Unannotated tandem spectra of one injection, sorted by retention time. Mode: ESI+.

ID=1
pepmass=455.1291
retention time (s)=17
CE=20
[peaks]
pic 131.0471 / 47.73
pic 232.9260 / 100.00
pic 236.1570 / 56.84
pic 285.1502 / 47.73
END

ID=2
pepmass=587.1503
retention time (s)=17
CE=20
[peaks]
pic 107.0517 / 1.87
pic 107.0593 / 1.24
pic 150.0755 / 2.28
pic 157.0372 / 1.28
pic 163.0486 / 2.87
pic 185.0239 / 2.60
pic 185.0484 / 1.23
pic 195.0793 / 0.91
pic 256.0625 / 1.37
pic 256.1089 / 0.96
pic 257.0763 / 2.10
pic 309.0852 / 1.14
pic 318.1052 / 1.14
pic 319.0518 / 6.79
pic 319.0710 / 11.29
pic 319.0915 / 4.27
pic 320.0658 / 2.13
pic 320.0796 / 1.32
pic 321.0819 / 0.91
pic 481.1197 / 4.06
pic 482.1163 / 1.09
pic 587.1445 / 100.00
END

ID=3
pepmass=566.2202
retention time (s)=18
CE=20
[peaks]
pic 107.0504 / 100.00
pic 108.0522 / 6.04
pic 147.0448 / 34.16
END

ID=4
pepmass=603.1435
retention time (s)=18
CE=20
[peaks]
pic 107.0437 / 1.76
pic 114.0900 / 1.60
pic 167.0670 / 2.17
pic 309.0750 / 2.49
pic 333.0899 / 1.52
pic 334.0842 / 1.92
pic 335.0510 / 18.52
pic 493.1759 / 1.92
pic 601.1520 / 1.76
pic 601.1920 / 33.59
pic 601.2535 / 1.76
pic 601.3185 / 1.44
pic 601.5939 / 1.44
pic 603.1456 / 100.00
END

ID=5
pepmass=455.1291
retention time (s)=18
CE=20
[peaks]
pic 163.0437 / 100.00
pic 203.0403 / 69.02
pic 285.1295 / 54.74
END

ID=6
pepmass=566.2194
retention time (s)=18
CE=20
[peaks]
pic 107.0508 / 100.00
pic 108.0523 / 7.03
pic 147.0453 / 31.47
END

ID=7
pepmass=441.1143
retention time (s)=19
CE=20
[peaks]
pic 107.0418 / 78.56
pic 107.0530 / 55.62
pic 108.9080 / 69.04
pic 114.1554 / 47.61
pic 122.0619 / 71.44
pic 123.0385 / 50.00
pic 171.0561 / 61.91
pic 171.0748 / 61.91
pic 204.0461 / 85.69
pic 261.1353 / 100.00
pic 441.1079 / 64.31
END

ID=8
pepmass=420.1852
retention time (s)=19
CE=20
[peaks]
pic 107.0428 / 27.86
pic 107.0495 / 100.00
END

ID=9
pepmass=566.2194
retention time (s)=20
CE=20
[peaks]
pic 107.0505 / 100.00
pic 108.0530 / 7.29
pic 147.0445 / 28.27
pic 148.0484 / 4.78
END

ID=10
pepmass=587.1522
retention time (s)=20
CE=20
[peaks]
pic 107.0508 / 23.23
pic 108.0559 / 51.08
pic 158.0564 / 61.55
pic 172.0192 / 83.57
pic 185.0399 / 24.38
pic 203.0273 / 51.08
pic 319.0576 / 34.69
pic 319.0798 / 100.00
pic 481.1552 / 29.03
pic 512.1161 / 27.87
END

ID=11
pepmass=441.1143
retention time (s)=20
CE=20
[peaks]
pic 107.0403 / 100.00
pic 160.0960 / 47.61
pic 201.0169 / 47.61
pic 209.1004 / 73.83
pic 245.0326 / 78.56
pic 247.0659 / 47.61
END

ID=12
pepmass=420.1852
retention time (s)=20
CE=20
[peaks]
pic 107.0511 / 100.00
END

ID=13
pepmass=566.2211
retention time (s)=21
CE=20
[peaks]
pic 107.0506 / 100.00
pic 108.0531 / 5.53
pic 147.0446 / 34.01
END

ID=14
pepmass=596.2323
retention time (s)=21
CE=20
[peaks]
pic 107.0520 / 100.00
pic 163.0391 / 44.70
pic 177.0481 / 4.14
pic 177.0627 / 4.33
pic 269.0773 / 4.73
pic 311.1140 / 4.57
pic 399.1552 / 4.37
END

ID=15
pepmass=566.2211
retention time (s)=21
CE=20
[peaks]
pic 107.0501 / 100.00
pic 108.0552 / 9.02
pic 147.0430 / 26.25
END

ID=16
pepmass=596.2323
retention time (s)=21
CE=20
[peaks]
pic 107.0481 / 100.00
pic 108.0432 / 4.50
pic 108.0544 / 12.78
pic 163.0426 / 70.61
pic 177.0537 / 33.03
pic 311.1109 / 5.44
END

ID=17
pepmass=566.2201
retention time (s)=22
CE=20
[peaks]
pic 107.0506 / 100.00
pic 108.0552 / 13.31
pic 147.0438 / 28.74
pic 566.2211 / 5.27
END

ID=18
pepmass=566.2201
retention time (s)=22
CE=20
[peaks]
pic 107.0499 / 100.00
pic 108.0533 / 4.96
pic 147.0459 / 32.20
END

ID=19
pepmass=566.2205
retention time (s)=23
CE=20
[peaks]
pic 107.0496 / 100.00
pic 147.0458 / 35.08
pic 163.0322 / 4.63
pic 177.0560 / 4.24
END

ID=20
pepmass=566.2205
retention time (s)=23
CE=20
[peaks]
pic 107.0489 / 100.00
pic 107.0605 / 22.12
pic 108.0512 / 17.00
pic 147.0444 / 60.64
pic 147.0525 / 24.27
pic 159.0431 / 6.42
pic 163.0387 / 4.24
pic 177.0666 / 4.68
END

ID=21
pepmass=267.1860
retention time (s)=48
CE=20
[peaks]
pic 105.0463 / 8.04
pic 117.0598 / 6.81
pic 118.0631 / 11.19
pic 129.0641 / 11.88
pic 130.0625 / 4.58
pic 139.0472 / 5.07
pic 139.0579 / 11.60
pic 155.0863 / 6.06
pic 166.0538 / 12.61
pic 166.0658 / 31.54
pic 166.0741 / 16.05
pic 167.0732 / 21.66
pic 182.0866 / 23.63
pic 182.1012 / 9.90
pic 183.0907 / 100.00
pic 183.1014 / 24.04
pic 184.0917 / 11.45
pic 184.1032 / 49.78
pic 185.1104 / 17.22
pic 210.1154 / 7.79
pic 210.1275 / 4.45
pic 211.1246 / 26.83
END

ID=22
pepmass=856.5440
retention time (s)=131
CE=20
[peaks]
pic 119.0809 / 99.22
pic 121.0955 / 10.56
pic 123.0774 / 15.93
pic 129.0627 / 10.56
pic 133.1025 / 25.71
pic 135.1102 / 100.00
pic 139.0680 / 17.08
pic 149.1353 / 11.32
pic 153.0972 / 12.67
pic 198.1427 / 13.62
pic 211.1453 / 10.75
pic 259.2107 / 18.81
pic 269.1880 / 16.50
pic 275.1959 / 14.39
pic 326.2109 / 14.78
pic 333.2697 / 16.50
pic 551.3450 / 31.27
pic 591.4731 / 11.32
pic 609.4461 / 10.36
pic 610.4512 / 23.22
pic 625.4649 / 14.97
pic 752.4257 / 18.04
END

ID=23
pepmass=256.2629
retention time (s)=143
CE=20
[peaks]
pic 109.0695 / 53.86
pic 113.9632 / 46.14
pic 134.0956 / 46.14
pic 169.0994 / 61.52
pic 230.1584 / 71.78
pic 256.2601 / 100.00
END

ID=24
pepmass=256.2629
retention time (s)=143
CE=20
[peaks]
pic 102.0919 / 42.85
pic 117.1085 / 30.15
pic 117.9449 / 52.39
pic 149.0947 / 79.35
pic 155.9763 / 100.00
pic 158.1554 / 66.65
END

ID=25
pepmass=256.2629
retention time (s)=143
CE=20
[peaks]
pic 102.0960 / 15.93
pic 114.9459 / 12.39
pic 144.0586 / 100.00
pic 192.0812 / 15.93
pic 227.1885 / 8.40
pic 256.2592 / 52.64
END

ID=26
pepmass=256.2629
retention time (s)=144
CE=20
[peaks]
pic 109.0989 / 35.09
pic 109.1059 / 100.00
pic 111.9634 / 37.04
pic 139.1152 / 38.99
END

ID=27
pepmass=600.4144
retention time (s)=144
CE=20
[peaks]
pic 107.0864 / 36.60
pic 121.1003 / 100.00
pic 133.0934 / 30.52
pic 133.1079 / 29.20
pic 145.0999 / 60.25
pic 145.1077 / 30.37
pic 147.1102 / 51.03
pic 147.1192 / 61.04
pic 155.1098 / 26.90
pic 157.0997 / 53.81
pic 159.1182 / 50.44
pic 165.0915 / 34.13
pic 167.0785 / 30.42
pic 167.1060 / 53.81
pic 171.1112 / 39.70
pic 173.1336 / 43.77
pic 183.1122 / 27.08
pic 199.1197 / 26.86
pic 221.1429 / 30.15
pic 233.1574 / 46.61
pic 263.1701 / 26.39
pic 287.1804 / 49.54
END

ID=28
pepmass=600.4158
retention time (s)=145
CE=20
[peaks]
pic 109.1050 / 49.73
pic 119.0835 / 92.87
pic 121.1017 / 97.85
pic 133.1030 / 100.00
pic 145.0976 / 51.42
pic 145.1051 / 50.24
pic 149.0946 / 56.64
pic 151.0800 / 47.88
pic 157.1019 / 86.72
pic 159.1202 / 73.29
pic 167.1073 / 81.49
pic 171.1186 / 70.36
pic 183.1208 / 78.76
pic 185.1325 / 64.36
pic 197.1304 / 70.85
pic 209.1293 / 62.65
pic 218.1658 / 56.40
pic 225.1514 / 72.90
pic 233.1460 / 48.80
pic 255.1704 / 69.43
pic 291.2031 / 54.49
pic 368.2707 / 54.98
END

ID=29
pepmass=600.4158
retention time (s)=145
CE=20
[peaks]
pic 107.0865 / 32.03
pic 119.0850 / 44.53
pic 133.0984 / 46.53
pic 145.1015 / 82.76
pic 147.1154 / 35.25
pic 155.1075 / 42.09
pic 159.1160 / 100.00
pic 167.1074 / 47.39
pic 171.1208 / 32.23
pic 183.1173 / 66.16
pic 185.1355 / 48.00
pic 187.1461 / 28.88
pic 195.1167 / 44.82
pic 199.1472 / 41.60
pic 203.1440 / 39.14
pic 209.1293 / 48.12
pic 211.1477 / 33.76
pic 221.1278 / 52.39
pic 233.1594 / 39.99
pic 239.1281 / 31.76
pic 255.1747 / 32.91
pic 378.2162 / 39.06
END

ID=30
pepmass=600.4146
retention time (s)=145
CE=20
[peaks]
pic 107.0882 / 46.83
pic 119.0876 / 46.56
pic 121.1014 / 58.64
pic 131.0874 / 37.79
pic 133.1014 / 44.41
pic 135.0783 / 30.62
pic 143.0894 / 32.13
pic 145.1005 / 58.30
pic 157.1012 / 78.66
pic 159.1179 / 52.73
pic 167.1068 / 100.00
pic 171.1208 / 40.60
pic 183.1178 / 34.91
pic 199.1321 / 36.35
pic 207.0098 / 44.63
pic 211.1514 / 57.86
pic 221.1595 / 36.01
pic 223.1459 / 66.50
pic 225.1613 / 36.25
pic 233.1551 / 60.45
pic 237.1651 / 30.25
pic 255.1768 / 36.35
END

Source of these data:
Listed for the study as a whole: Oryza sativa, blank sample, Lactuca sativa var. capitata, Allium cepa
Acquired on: Waters Xevo G2 Q-Tof
This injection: tissue: leaf, stem; growth med: soil (promix and vermiculite); organism: Citrullus lanatus subsp. Vulgaris
Study: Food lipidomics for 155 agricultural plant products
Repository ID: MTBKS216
